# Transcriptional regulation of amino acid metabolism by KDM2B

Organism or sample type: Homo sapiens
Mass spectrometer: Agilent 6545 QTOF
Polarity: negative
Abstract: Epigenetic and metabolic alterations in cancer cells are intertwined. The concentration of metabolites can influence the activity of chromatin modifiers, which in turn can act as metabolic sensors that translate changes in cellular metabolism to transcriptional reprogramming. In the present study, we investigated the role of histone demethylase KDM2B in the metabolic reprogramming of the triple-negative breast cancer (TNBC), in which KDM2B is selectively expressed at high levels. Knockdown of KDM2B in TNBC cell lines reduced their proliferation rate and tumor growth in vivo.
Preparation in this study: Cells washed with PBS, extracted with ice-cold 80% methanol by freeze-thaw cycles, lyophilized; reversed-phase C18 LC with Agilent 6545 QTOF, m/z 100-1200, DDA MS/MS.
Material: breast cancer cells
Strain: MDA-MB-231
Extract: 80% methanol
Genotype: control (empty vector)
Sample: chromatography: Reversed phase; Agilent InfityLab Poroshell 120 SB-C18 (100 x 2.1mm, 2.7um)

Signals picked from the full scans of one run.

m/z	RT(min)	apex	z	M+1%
432.2318	13.11	6.4e4	-	-
338.9888	13.12	1.4e5	-	-
350.0519	13.12	1.0e5	-	-
363.0076	13.13	1.0e5	-	-
483.0083	13.14	1.9e5	-	-
361.0103	13.14	1.3e5	-	-
406.9956	13.14	1.2e5	-	-
595.0225	13.14	9.0e4	-	-
457.0312	13.14	9.0e4	1	16
623.0568	13.14	3.9e4	-	-
224.9946	13.14	3.9e4	-	-
479.0333	13.15	1.5e5	-	-
399.0087	13.15	1.0e5	-	-
527.0346	13.15	9.8e4	-	-
288.0346	13.15	8.6e4	-	-
245.0019	13.15	8.2e4	-	-
549.0010	13.15	6.2e4	-	-
127.0000	13.15	6.0e4	-	-
591.0470	13.15	5.9e4	-	-
314.9885	13.15	4.9e4	-	-
456.0179	13.15	4.7e4	-	-
605.0250	13.15	4.4e4	-	-
473.0046	13.16	2.4e5	-	-
440.9981	13.16	2.4e5	1	14
421.0116	13.16	1.5e5	-	-
403.0020	13.16	1.4e5	-	-
376.9855	13.16	1.3e5	-	-
431.0327	13.16	1.2e5	1	19
533.0423	13.16	1.2e5	-	-
545.0265	13.16	1.1e5	1	24
477.0183	13.16	1.0e5	-	-
563.0169	13.16	1.0e5	-	-
493.0486	13.16	8.6e4	1	20
525.0559	13.16	6.6e4	-	-
164.8350	13.16	6.4e4	-	-
501.1884	13.16	5.8e4	1	38
253.0103	13.16	3.7e4	-	-
487.0202	13.18	3.3e5	-	-
437.2400	13.18	2.2e5	1	21
501.0373	13.18	2.1e5	1	25
283.1012	13.18	2.0e5	1	20
449.0242	13.18	1.7e5	-	-
497.0247	13.18	1.7e5	-	-
515.0155	13.18	1.5e5	-	-
529.0315	13.18	1.5e5	1	22
577.0315	13.18	1.3e5	-	-
471.0082	13.18	1.3e5	-	-
443.0150	13.18	1.1e5	-	-
463.0031	13.18	9.8e4	-	-
488.2381	13.18	7.7e4	-	-
1170.7537	13.18	6.3e4	1	51
573.0186	13.18	6.0e4	-	-
466.0209	13.18	4.2e4	-	-
370.9948	13.19	1.5e5	-	-
393.0171	13.19	9.9e4	-	-
367.0012	13.19	9.6e4	-	-
472.2230	13.19	6.2e4	-	-
160.9754	13.19	5.9e4	-	-
641.0463	13.19	5.3e4	-	-
615.0280	13.19	5.2e4	-	-
470.0326	13.19	4.4e4	-	-
603.0484	13.19	4.0e4	-	-
619.0430	13.19	3.7e4	-	-
366.1672	13.19	3.5e4	-	-
509.0435	13.20	7.5e4	-	-
255.1604	13.20	7.0e4	1	26
192.9283	13.20	5.6e4	-	-
431.2284	13.21	2.6e5	1	23
299.0126	13.21	4.2e4	-	-
256.9855	13.22	4.0e4	-	-
271.1916	13.25	9.0e4	-	-
285.1706	13.25	9.0e4	-	-
493.0129	13.25	8.0e4	-	-
338.9888	13.27	8.9e4	-	-
393.0630	13.28	1.8e5	1	19
511.0402	13.28	1.1e5	-	-
475.0213	13.28	1.1e5	-	-
268.9855	13.28	6.7e4	-	-
283.0007	13.28	5.3e4	-	-
164.9264	13.28	4.3e4	-	-
96.9682	13.29	3.5e5	-	-
333.0775	13.29	2.6e5	-	-
264.9905	13.29	1.8e5	-	-
431.0157	13.29	1.0e5	-	-
435.0076	13.30	1.6e5	-	-
463.0228	13.30	9.7e4	-	-
302.9870	13.30	6.8e4	-	-
637.0329	13.31	3.8e4	-	-
416.0607	13.31	3.7e4	-	-
461.0431	13.32	8.7e4	-	-
287.0123	13.32	4.9e4	-	-
164.8351	13.33	4.5e4	-	-
348.0876	13.35	1.9e5	-	-
301.1656	13.35	1.4e5	1	17
285.2071	13.35	8.9e4	1	29
394.0936	13.35	7.6e4	-	-
287.1865	13.35	4.9e4	-	-
187.1330	13.36	1.8e5	-	-
431.0327	13.36	1.1e5	-	-
495.0091	13.36	7.7e4	-	-
375.0071	13.37	1.1e5	-	-
527.0146	13.37	9.8e4	-	-
575.0159	13.37	6.3e4	-	-
289.0735	13.37	5.5e4	-	-
311.0124	13.37	4.4e4	-	-
243.1603	13.38	1.9e5	1	14
399.0073	13.38	1.1e5	-	-
581.0053	13.38	6.4e4	-	-
573.0578	13.38	4.6e4	-	-
329.1758	13.38	4.2e4	-	-
623.0563	13.38	3.7e4	-	-
266.1147	13.39	1.6e5	1	18
393.0164	13.39	9.6e4	-	-
324.9898	13.39	7.7e4	-	-
269.1394	13.39	4.2e4	-	-
325.1482	13.41	1.3e5	1	20
525.0183	13.41	7.1e4	-	-
227.1284	13.41	4.3e4	-	-
605.0645	13.43	4.3e4	-	-
374.9898	13.44	1.7e5	-	-
531.0280	13.46	8.9e4	-	-
457.0125	13.46	8.4e4	-	-
244.9850	13.46	7.6e4	-	-
561.0366	13.47	1.4e5	-	-
481.0308	13.47	1.2e5	-	-
439.0020	13.47	1.2e5	-	-
485.0249	13.47	1.1e5	-	-
609.0396	13.47	7.1e4	-	-
525.0549	13.47	7.1e4	-	-
160.9754	13.47	5.2e4	-	-
287.1507	13.47	4.3e4	-	-
308.0498	13.47	3.9e4	-	-
625.0114	13.47	3.7e4	-	-
310.9949	13.49	4.2e4	-	-
286.9959	13.49	3.8e4	-	-
303.0564	13.49	9.0e4	-	-
367.0193	13.51	7.8e4	-	-
215.0417	13.51	6.2e4	-	-
213.1489	13.51	5.9e4	-	-
299.0139	13.51	4.8e4	-	-
615.0486	13.51	3.9e4	-	-
239.1284	13.52	2.7e5	1	19
429.0175	13.52	1.1e5	-	-
325.0092	13.52	7.7e4	-	-
164.9264	13.52	5.3e4	-	-
375.0069	13.53	1.0e5	-	-
535.0225	13.53	1.0e5	-	-
221.9463	13.53	8.8e4	-	-
627.0273	13.53	7.0e4	-	-
377.0041	13.54	9.7e4	-	-
349.0105	13.54	6.9e4	-	-
164.8350	13.54	4.6e4	-	-
334.9939	13.55	1.0e5	-	-
509.0244	13.55	9.6e4	-	-
380.9981	13.55	8.5e4	-	-
313.1487	13.55	8.3e4	-	-
273.1711	13.55	5.4e4	-	-
573.0193	13.55	5.1e4	-	-
425.0057	13.56	1.1e5	-	-
338.9887	13.56	1.0e5	-	-
575.0158	13.56	6.4e4	-	-
317.1971	13.56	4.4e4	-	-
563.0162	13.57	9.1e4	-	-
534.0465	13.57	3.6e4	-	-
243.1602	13.58	1.1e5	1	22
324.9903	13.58	6.1e4	-	-
293.0455	13.58	5.2e4	-	-
458.9897	13.59	1.1e5	-	-
428.9986	13.59	9.3e4	-	-
285.2071	13.59	8.6e4	1	22
639.0300	13.59	4.1e4	-	-
259.1916	13.59	3.8e4	-	-
485.1929	13.60	1.8e5	1	22
397.0111	13.60	1.1e5	-	-
525.0558	13.60	7.1e4	-	-
520.0302	13.60	4.6e4	-	-
507.0284	13.62	8.7e4	1	19
615.0099	13.62	6.6e4	-	-
277.1811	13.62	4.9e4	-	-
164.8350	13.62	4.3e4	-	-
673.0527	13.62	3.8e4	-	-
519.0277	13.64	2.3e5	-	-
377.0040	13.64	8.6e4	-	-
326.9890	13.64	7.8e4	-	-
287.2233	13.64	3.9e4	-	-
355.1763	13.65	1.3e5	1	21
215.1649	13.65	1.1e5	1	21
392.9982	13.65	8.4e4	-	-
557.0248	13.65	7.6e4	-	-
525.0178	13.65	7.5e4	-	-
323.0140	13.66	1.4e5	-	-
427.0206	13.66	8.0e4	-	-
283.1916	13.66	6.6e4	-	-
505.0107	13.66	2.7e5	-	-
603.0477	13.66	5.1e4	-	-
102.9553	13.68	9.9e4	-	-
270.1716	13.68	9.0e4	-	-
295.0002	13.68	4.9e4	-	-
605.0248	13.68	4.3e4	-	-
457.0306	13.69	7.6e4	-	-
